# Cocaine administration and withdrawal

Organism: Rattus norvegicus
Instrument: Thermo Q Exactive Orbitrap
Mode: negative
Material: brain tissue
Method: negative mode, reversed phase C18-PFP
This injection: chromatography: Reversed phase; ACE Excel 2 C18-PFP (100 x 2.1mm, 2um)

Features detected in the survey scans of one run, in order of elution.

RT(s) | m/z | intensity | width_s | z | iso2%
317 | 617.3 | 6.5e5 | 2 | 1 | -
318 | 254.4 | 2.8e6 | 1 | - | -
318 | 593.3 | 1.2e6 | 1 | 1 | -
318 | 518.4 | 5.2e4 | 3 | - | -
319 | 227.2 | 9.7e6 | 2 | 1 | 2
319 | 494.3 | 1.5e5 | 2 | 1 | -
319 | 455.2 | 1.1e5 | 2 | - | -
319 | 504.9 | 1.0e5 | 3 | - | -
319 | 528.4 | 7.9e4 | 2 | - | -
319 | 633.1 | 6.0e4 | 2 | - | -
319 | 273.0 | 5.7e4 | 1 | - | -
319 | 470.1 | 5.0e4 | 3 | - | -
319 | 698.3 | 3.8e4 | 3 | - | -
319 | 301.2 | 3.4e7 | 2 | 1 | 3
319 | 569.3 | 9.8e5 | 2 | 1 | 6
319 | 578.2 | 4.5e5 | 2 | - | -
319 | 346.4 | 1.3e5 | 2 | - | -
319 | 322.9 | 1.3e5 | 2 | - | -
319 | 660.6 | 1.0e5 | 2 | 1 | -
319 | 625.3 | 8.3e4 | 2 | - | -
319 | 385.0 | 7.6e4 | 3 | - | -
319 | 632.5 | 6.8e4 | 2 | - | -
319 | 714.6 | 5.1e4 | 2 | 1 | -
319 | 552.6 | 4.7e4 | 2 | - | -
319 | 915.4 | 3.8e4 | 2 | - | -
319 | 277.2 | 1.9e7 | 2 | 1 | 3
319 | 579.9 | 3.2e5 | 1 | - | -
319 | 555.8 | 2.2e5 | 2 | - | -
319 | 482.2 | 4.3e4 | 3 | - | -
319 | 295.3 | 4.3e4 | 2 | - | -
320 | 532.0 | 2.9e5 | 2 | 1 | -
320 | 265.3 | 1.9e5 | 2 | - | -
320 | 656.9 | 5.1e4 | 3 | - | -
320 | 253.2 | 9.6e7 | 2 | 1 | 2
320 | 506.9 | 1.3e7 | 2 | 1 | 5
320 | 506.2 | 3.3e6 | 2 | - | -
320 | 325.2 | 9.8e5 | 2 | 1 | -
320 | 585.1 | 1.1e5 | 1 | - | -
320 | 293.3 | 6.4e4 | 2 | - | -
320 | 902.5 | 6.2e4 | 2 | - | -
320 | 289.2 | 5.8e4 | 3 | - | -
320 | 944.6 | 5.0e4 | 3 | - | -
320 | 366.4 | 4.7e4 | 2 | - | -
320 | 544.3 | 4.2e4 | 3 | - | -
320 | 904.2 | 3.8e4 | 3 | - | -
321 | 619.3 | 1.9e6 | 2 | 1 | 7
321 | 298.9 | 6.7e5 | 2 | 1 | -
321 | 495.2 | 1.3e5 | 2 | - | -
321 | 641.2 | 6.0e4 | 2 | - | -
321 | 415.1 | 5.9e4 | 2 | - | -
321 | 612.5 | 5.0e4 | 1 | - | -
321 | 890.3 | 4.2e4 | 2 | - | -
321 | 939.5 | 4.1e4 | 4 | - | -
321 | 496.0 | 1.6e5 | 1 | - | -
321 | 520.3 | 1.2e5 | 4 | - | -
321 | 521.2 | 8.9e4 | 1 | - | -
321 | 684.3 | 6.0e4 | 2 | - | -
321 | 365.4 | 4.6e4 | 4 | - | -
321 | 874.7 | 4.3e4 | 6 | - | -
321 | 241.3 | 3.8e6 | 3 | 1 | 2
321 | 595.3 | 2.2e6 | 1 | 1 | -
321 | 235.2 | 6.1e4 | 1 | - | -
321 | 617.2 | 5.0e4 | 2 | - | -
321 | 945.5 | 4.6e4 | 2 | - | -
322 | 315.3 | 5.0e4 | 2 | - | -
322 | 327.2 | 3.7e6 | 2 | 1 | -
322 | 348.4 | 5.9e4 | 2 | - | -
322 | 687.7 | 5.3e4 | 4 | - | -
322 | 269.2 | 4.9e4 | 1 | - | -
322 | 532.9 | 4.6e4 | 3 | - | -
322 | 481.3 | 6.7e5 | 2 | 1 | 6
322 | 630.3 | 2.5e5 | 2 | 1 | -
322 | 605.7 | 2.3e5 | 2 | - | -
322 | 611.1 | 7.8e4 | 3 | - | -
322 | 557.0 | 7.3e4 | 2 | - | -
322 | 653.4 | 6.7e4 | 1 | - | -
322 | 662.1 | 6.5e4 | 3 | - | -
322 | 446.4 | 5.7e4 | 3 | - | -
322 | 688.7 | 4.9e4 | 2 | - | -
323 | 279.3 | 4.5e7 | 2 | 1 | 2
323 | 303.2 | 3.0e7 | 2 | 1 | 3
323 | 582.9 | 4.7e6 | 2 | 1 | -
323 | 559.0 | 3.7e6 | 2 | 1 | 4
323 | 606.7 | 2.1e6 | 1 | 1 | -
323 | 349.0 | 2.2e5 | 2 | - | -
323 | 634.7 | 8.5e4 | 3 | - | -
323 | 387.0 | 8.2e4 | 2 | - | -
323 | 635.9 | 7.7e4 | 2 | - | -
323 | 580.6 | 7.4e4 | 2 | - | -
323 | 760.8 | 6.6e4 | 2 | 1 | -
323 | 544.8 | 6.5e4 | 2 | - | -
323 | 392.1 | 5.4e4 | 3 | - | -
323 | 832.6 | 5.3e4 | 3 | - | -
323 | 439.2 | 5.2e4 | 1 | - | -
323 | 301.5 | 4.3e4 | 2 | - | -
323 | 810.2 | 4.1e4 | 3 | - | -
323 | 363.1 | 4.0e4 | 2 | - | -
323 | 786.6 | 3.8e4 | 2 | 1 | -
323 | 324.9 | 6.6e5 | 2 | - | -
323 | 581.8 | 3.3e5 | 2 | - | -
323 | 339.3 | 3.0e5 | 2 | 1 | -
323 | 638.4 | 1.1e5 | 2 | 1 | -
323 | 724.9 | 6.7e4 | 2 | - | -
323 | 831.7 | 5.3e4 | 3 | - | -
323 | 403.4 | 4.9e4 | 2 | 1 | -
323 | 391.3 | 4.2e4 | 3 | - | -
324 | 291.3 | 1.7e5 | 2 | 1 | -
324 | 621.4 | 1.3e5 | 2 | - | -
324 | 548.0 | 9.5e4 | 2 | 1 | -
324 | 472.4 | 5.9e4 | 3 | - | -
324 | 447.4 | 4.0e4 | 2 | - | -
324 | 593.3 | 3.8e4 | 3 | - | -
324 | 267.3 | 6.2e6 | 2 | 1 | 2
324 | 313.0 | 8.9e4 | 3 | - | -
324 | 571.3 | 6.7e4 | 2 | 1 | -
324 | 598.6 | 5.7e4 | 1 | - | -
324 | 496.3 | 5.5e4 | 2 | - | -
324 | 297.3 | 5.4e4 | 4 | - | -
324 | 329.3 | 1.8e7 | 1 | 1 | -
324 | 608.8 | 2.2e5 | 2 | 1 | -
324 | 660.0 | 2.1e5 | 2 | - | -
324 | 351.2 | 1.9e5 | 3 | 1 | -
324 | 221.2 | 1.3e5 | 3 | 1 | -
324 | 534.8 | 1.0e5 | 3 | - | -
324 | 375.1 | 8.6e4 | 1 | - | -
324 | 381.1 | 5.0e4 | 2 | - | -
324 | 889.3 | 4.2e4 | 3 | - | -
325 | 674.7 | 7.0e4 | 3 | - | -
325 | 483.3 | 5.5e4 | 1 | - | -
325 | 285.6 | 5.1e4 | 2 | - | -
325 | 903.2 | 5.1e4 | 3 | - | -
325 | 522.2 | 1.0e6 | 2 | 1 | 5
325 | 544.3 | 1.1e5 | 2 | - | -
325 | 317.4 | 5.6e4 | 2 | - | -
325 | 341.3 | 4.1e4 | 3 | - | -
326 | 305.2 | 1.1e7 | 2 | 1 | 3
326 | 560.8 | 1.3e6 | 2 | - | -
326 | 301.0 | 1.0e6 | 2 | 1 | -
326 | 611.9 | 8.0e4 | 2 | - | -
326 | 925.2 | 5.0e4 | 2 | - | -
326 | 874.6 | 4.6e4 | 2 | - | -
326 | 255.3 | 8.8e7 | 2 | 1 | 2
326 | 510.9 | 1.4e7 | 2 | 1 | -
326 | 597.3 | 4.7e5 | 2 | 1 | 7
326 | 300.3 | 1.6e5 | 3 | - | -
326 | 513.9 | 8.6e4 | 2 | - | -
326 | 931.5 | 7.7e4 | 2 | - | -
326 | 876.2 | 7.7e4 | 3 | - | -
326 | 533.5 | 7.4e4 | 3 | - | -
326 | 600.6 | 6.2e4 | 2 | - | -
326 | 460.4 | 4.7e4 | 2 | - | -
326 | 923.7 | 4.0e4 | 2 | - | -
326 | 509.4 | 2.4e5 | 2 | - | -
326 | 559.7 | 1.4e5 | 3 | - | -
326 | 587.3 | 8.4e4 | 3 | 1 | -
326 | 533.7 | 5.0e4 | 3 | - | -
327 | 473.3 | 2.0e6 | 2 | 1 | 6
327 | 293.3 | 2.2e5 | 3 | - | -
327 | 901.2 | 6.4e4 | 4 | - | -
327 | 900.2 | 4.2e4 | 6 | - | -
327 | 904.3 | 4.0e4 | 3 | - | -
327 | 538.0 | 2.7e5 | 2 | - | -
327 | 534.4 | 1.1e5 | 4 | - | -
327 | 760.6 | 3.8e4 | 2 | - | -
328 | 267.3 | 3.3e5 | 2 | - | -
328 | 586.6 | 2.7e5 | 2 | - | -
328 | 536.7 | 2.2e5 | 3 | - | -
328 | 498.3 | 1.9e5 | 2 | 1 | -
328 | 548.9 | 6.7e4 | 2 | - | -
328 | 685.2 | 6.3e4 | 2 | 1 | -
328 | 325.5 | 6.2e4 | 2 | - | -
328 | 646.6 | 5.6e4 | 4 | - | -
328 | 911.0 | 4.0e4 | 2 | - | -
328 | 281.3 | 9.8e7 | 2 | 1 | 2
328 | 562.9 | 2.3e7 | 2 | 1 | 6
328 | 561.8 | 1.6e6 | 4 | - | -
328 | 326.9 | 1.2e6 | 2 | 1 | -
328 | 613.1 | 4.0e5 | 2 | 1 | -
328 | 627.1 | 1.5e5 | 2 | 1 | 22
328 | 889.3 | 8.3e4 | 9 | - | -
328 | 684.5 | 8.0e4 | 3 | - | -
328 | 379.0 | 7.4e4 | 2 | - | -
328 | 727.3 | 6.0e4 | 2 | 1 | -
328 | 878.4 | 5.3e4 | 11 | - | -
328 | 944.1 | 5.1e4 | 3 | - | -
328 | 930.3 | 4.7e4 | 2 | - | -
328 | 700.2 | 4.5e4 | 2 | - | -
328 | 115.1 | 4.0e4 | 5 | - | -
328 | 394.7 | 3.8e4 | 2 | - | -
328 | 640.4 | 3.5e5 | 3 | 1 | 18
328 | 550.7 | 2.6e5 | 3 | - | -
328 | 585.7 | 1.0e5 | 3 | - | -
328 | 761.2 | 6.5e4 | 3 | - | -
328 | 891.4 | 5.6e4 | 4 | - | -
328 | 857.6 | 4.9e4 | 2 | - | -
328 | 632.8 | 4.8e4 | 2 | - | -
328 | 718.5 | 4.0e4 | 3 | 1 | -
329 | 551.1 | 2.0e5 | 2 | 1 | -
329 | 427.0 | 5.9e4 | 2 | - | -
329 | 714.5 | 5.0e4 | 2 | - | -
